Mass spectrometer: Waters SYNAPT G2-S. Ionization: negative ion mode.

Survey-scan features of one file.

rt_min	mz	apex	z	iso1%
12.19	766.527	2.8e3	-	-
12.25	1092.971	2.1e3	1	82
12.29	425.363	3.5e4	1	25
12.29	525.288	2.3e4	1	40
12.29	383.353	9.9e3	1	24
12.29	365.342	4.1e3	1	24
12.31	503.410	3.2e3	1	39
12.45	639.494	3.8e3	1	38
12.54	566.477	3.2e3	1	31
12.54	666.402	3.1e3	1	54
12.54	638.371	2.4e3	1	31
12.58	780.542	5.6e3	1	53
12.58	743.613	1.9e3	-	-
12.59	726.623	2.1e3	1	43
12.61	681.621	2.3e3	1	27
12.67	716.590	4.2e3	1	38
12.69	582.472	1.6e3	1	36
12.71	680.618	4.0e3	-	-
12.73	688.563	5.1e3	-	-
12.73	715.581	4.3e3	-	-
12.73	283.264	2.2e3	-	-
12.74	699.596	1.7e3	-	-
12.78	752.512	9.9e3	1	58
12.79	652.587	9.3e3	1	47
12.81	698.592	3.1e3	-	-
12.84	521.493	5.2e3	1	43
12.84	663.478	2.2e3	-	-
12.86	689.567	2.4e3	-	-
12.86	621.418	2.0e3	1	52
12.86	770.522	1.7e3	-	-
12.87	395.389	2.5e3	-	-
12.87	690.563	2.4e3	1	30
12.87	495.313	1.9e3	1	43
12.87	754.434	1.6e3	-	-
12.91	653.509	1.4e4	1	39
12.93	753.434	4.1e3	1	52
12.96	100.934	2.2e3	-	-
12.99	383.352	3.7e3	1	34
13.04	552.462	2.3e3	1	49
13.06	652.387	2.6e3	1	55
13.13	666.402	2.4e3	1	57
13.13	566.478	2.1e3	1	41
13.13	717.597	2.0e3	-	-
13.14	690.578	2.0e3	1	38
13.14	654.602	1.8e3	1	48
13.22	411.384	7.6e3	1	27
13.22	511.308	2.4e3	1	49
13.22	718.604	1.6e3	-	-
13.28	553.319	7.1e3	1	42
13.29	453.394	9.5e3	1	31
13.31	467.283	2.9e3	1	38
13.33	135.971	7.2e3	-	-
13.34	367.358	8.6e3	1	33
13.36	141.924	9.1e4	-	-
13.36	142.924	9.4e3	-	-
13.36	168.989	4.6e3	-	-
13.36	97.934	3.5e3	-	-
13.36	139.930	3.3e3	-	-
13.36	653.509	2.7e3	1	36
13.36	143.923	2.4e3	-	-
13.36	552.462	2.1e3	1	35
13.39	265.148	4.3e5	1	10
13.39	421.226	1.7e5	1	17
13.39	251.132	3.5e4	-	-
13.39	309.174	3.1e4	-	-
13.39	811.530	5.1e3	1	49
13.39	652.386	2.9e3	1	42
13.39	235.101	2.5e3	-	-
13.39	589.468	2.2e3	-	-
13.39	439.378	2.0e3	-	-
13.39	753.435	1.9e3	-	-
13.39	96.960	1.8e3	-	-
13.39	574.450	1.7e3	-	-
13.39	745.628	1.6e3	-	-
13.41	293.179	2.5e5	1	11
13.41	216.854	1.4e5	-	-
13.41	985.471	1.0e5	1	56
13.41	279.163	7.2e4	1	11
13.41	307.194	4.3e4	1	15
13.41	199.851	2.8e4	-	-
13.41	337.205	2.8e4	-	-
13.41	217.854	2.5e4	-	-
13.41	321.210	2.2e4	-	-
13.41	200.858	1.9e4	-	-
13.41	934.449	1.7e4	1	93
13.41	311.168	1.5e4	-	-
13.41	961.470	1.5e4	1	55
13.41	910.453	1.3e4	1	53
13.41	99.926	1.0e4	-	-
13.41	214.859	1.0e4	-	-
13.41	351.220	1.0e4	-	-
13.41	117.929	9.5e3	-	-
13.41	297.153	9.1e3	-	-
13.41	778.512	8.5e3	1	38
13.41	847.440	8.3e3	1	55
13.41	218.853	7.5e3	-	-
13.41	886.451	7.4e3	1	59
13.41	323.189	7.3e3	-	-
13.41	814.430	7.0e3	1	55
13.41	786.526	5.8e3	-	-
13.41	325.184	5.8e3	-	-
13.41	933.442	5.4e3	-	-
13.41	762.399	4.1e3	1	64
13.41	395.247	4.1e3	-	-
13.41	367.215	4.0e3	-	-
13.41	889.449	3.9e3	1	36
13.41	845.426	3.8e3	1	47
13.41	844.476	3.4e3	1	25
13.41	723.496	3.2e3	1	21
13.41	840.444	3.2e3	1	59
13.41	495.349	3.1e3	-	-
13.41	838.429	3.1e3	1	52
13.41	807.410	3.1e3	-	-
13.41	777.401	2.6e3	1	43
13.41	493.335	2.6e3	-	-
13.41	833.426	2.5e3	-	-
13.41	873.454	2.5e3	1	78
13.41	616.460	2.5e3	1	43
13.41	699.494	2.3e3	1	53
13.41	821.424	2.3e3	1	73
13.41	465.304	2.1e3	-	-
13.41	842.462	2.0e3	-	-
13.41	888.621	2.0e3	1	48
13.41	793.395	1.9e3	-	-
13.41	863.434	1.8e3	1	56
13.41	469.282	1.8e3	-	-
13.41	741.517	1.7e3	-	-
13.41	791.415	1.7e3	-	-
13.41	819.412	1.7e3	-	-
13.42	116.928	1.0e5	-	-
13.42	134.895	4.1e4	-	-
13.42	136.892	1.3e4	1	12
13.42	275.168	9.4e3	1	18
13.42	578.218	6.5e3	1	35
13.42	959.457	5.4e3	-	-
13.42	896.457	4.2e3	-	-
13.42	135.895	3.6e3	-	-
13.42	455.241	3.1e3	-	-
13.42	600.202	2.9e3	-	-
13.42	118.927	2.8e3	-	-
13.42	114.934	2.7e3	-	-
13.42	583.197	2.6e3	-	-
13.42	714.254	2.3e3	-	-
13.42	552.201	1.7e3	-	-
13.44	483.271	5.6e3	1	22
13.44	469.256	3.1e3	-	-
13.44	783.517	2.1e3	1	43
13.46	885.547	2.0e5	1	45
13.46	861.547	3.0e4	1	45
13.46	796.532	2.6e4	1	39
13.46	835.530	1.7e4	1	58
13.46	478.293	1.5e4	1	22
13.46	834.525	1.3e4	-	-
13.46	859.531	9.8e3	1	48
13.46	833.515	9.3e3	-	-
13.46	883.531	6.6e3	1	56
13.46	500.277	5.2e3	1	22
13.46	614.330	5.0e3	1	35
13.46	909.547	3.5e3	1	60
13.46	857.514	3.4e3	1	64
13.46	811.548	3.3e3	-	-
13.46	782.516	3.3e3	1	41
13.46	1025.464	3.0e3	1	74
13.46	911.561	3.0e3	1	41
13.46	787.530	2.8e3	1	30
13.46	194.906	2.6e3	-	-
13.46	452.277	2.6e3	1	28
13.46	476.278	2.3e3	1	26
13.46	281.248	1.8e3	-	-
13.48	810.530	1.3e4	-	-
13.48	953.533	5.4e3	1	51
13.48	677.522	3.1e3	1	29
13.48	546.281	2.1e3	1	35
13.48	832.604	1.8e3	1	51
13.49	682.633	3.0e3	1	40
13.49	816.654	3.0e3	1	54
13.49	830.670	2.2e3	-	-
13.49	831.663	2.1e3	1	38
13.49	654.602	2.1e3	1	37
13.49	872.717	1.8e3	1	72
13.49	680.618	1.7e3	1	43
13.54	296.616	7.0e3	2	32
13.57	274.885	2.5e3	1	19
13.64	342.872	1.8e3	-	-
13.64	206.898	1.7e3	-	-
13.71	588.896	2.5e4	1	11
13.71	656.883	1.3e4	1	10
13.71	724.870	1.0e4	1	14
13.71	792.857	9.4e3	1	13
13.71	860.844	7.1e3	1	15
13.71	928.830	6.2e3	1	17
13.71	996.817	4.6e3	-	-
13.71	1064.804	3.3e3	-	-
13.71	894.836	2.5e3	-	-
13.71	902.823	2.5e3	-	-
13.71	1132.791	2.4e3	-	-
13.71	868.831	2.1e3	-	-
13.71	826.849	1.9e3	-	-
13.71	582.879	1.8e3	-	-
13.73	248.960	5.5e4	1	3
13.73	316.947	4.8e4	1	6
13.73	112.986	4.3e4	1	2
13.73	384.935	3.7e4	1	6
13.73	452.922	3.6e4	1	7
13.73	520.909	2.9e4	1	7
13.73	180.973	1.7e4	1	3
13.73	876.817	4.5e3	-	-
13.73	944.803	4.2e3	1	27
13.73	808.830	4.2e3	1	15
13.73	740.843	4.2e3	-	-
13.73	1012.791	4.0e3	-	-
13.73	672.858	3.6e3	-	-
13.73	1080.779	2.8e3	-	-
13.73	936.816	2.5e3	-	-
13.73	970.813	2.4e3	-	-
13.76	604.870	5.2e3	1	13
13.76	536.883	4.5e3	1	6
13.76	468.896	3.2e3	-	-
13.76	400.908	2.3e3	-	-
13.76	514.892	1.8e3	-	-
13.77	446.905	2.0e3	-	-
13.79	242.943	4.9e3	-	-
13.79	378.918	3.9e3	1	8
13.79	310.930	3.1e3	-	-
13.99	328.904	1.6e3	-	-
14.01	458.861	1.7e3	-	-
14.02	322.886	6.3e3	-	-
14.02	340.859	4.1e3	-	-
14.02	344.836	3.8e3	-	-
14.02	342.855	3.2e3	-	-
14.02	324.882	2.9e3	-	-
14.02	232.891	2.8e3	-	-
14.02	192.929	2.6e3	-	-
14.02	250.864	2.5e3	-	-
14.02	288.936	2.4e3	-	-
14.02	538.803	2.4e3	-	-
14.02	346.831	2.4e3	-	-
14.02	158.979	2.2e3	1	16
14.02	276.881	2.1e3	-	-
14.02	252.861	2.0e3	-	-
14.02	470.815	1.9e3	-	-
14.02	326.864	1.8e3	-	-
14.02	319.889	1.8e3	-	-
14.02	312.862	1.8e3	-	-
14.02	208.870	1.7e3	-	-
14.02	390.873	1.7e3	-	-
14.02	189.931	1.7e3	-	-
14.02	314.859	1.7e3	-	-
14.04	190.928	2.7e3	-	-
14.06	320.886	3.3e3	-	-
14.08	174.956	2.6e4	1	4
14.08	304.914	1.5e4	1	8
14.08	130.966	6.2e3	-	-
14.08	146.961	2.5e3	-	-
14.08	324.863	2.1e3	-	-
14.08	440.888	2.0e3	-	-
14.08	434.871	1.7e3	-	-
14.12	378.917	2.5e3	-	-
14.12	310.930	2.2e3	-	-
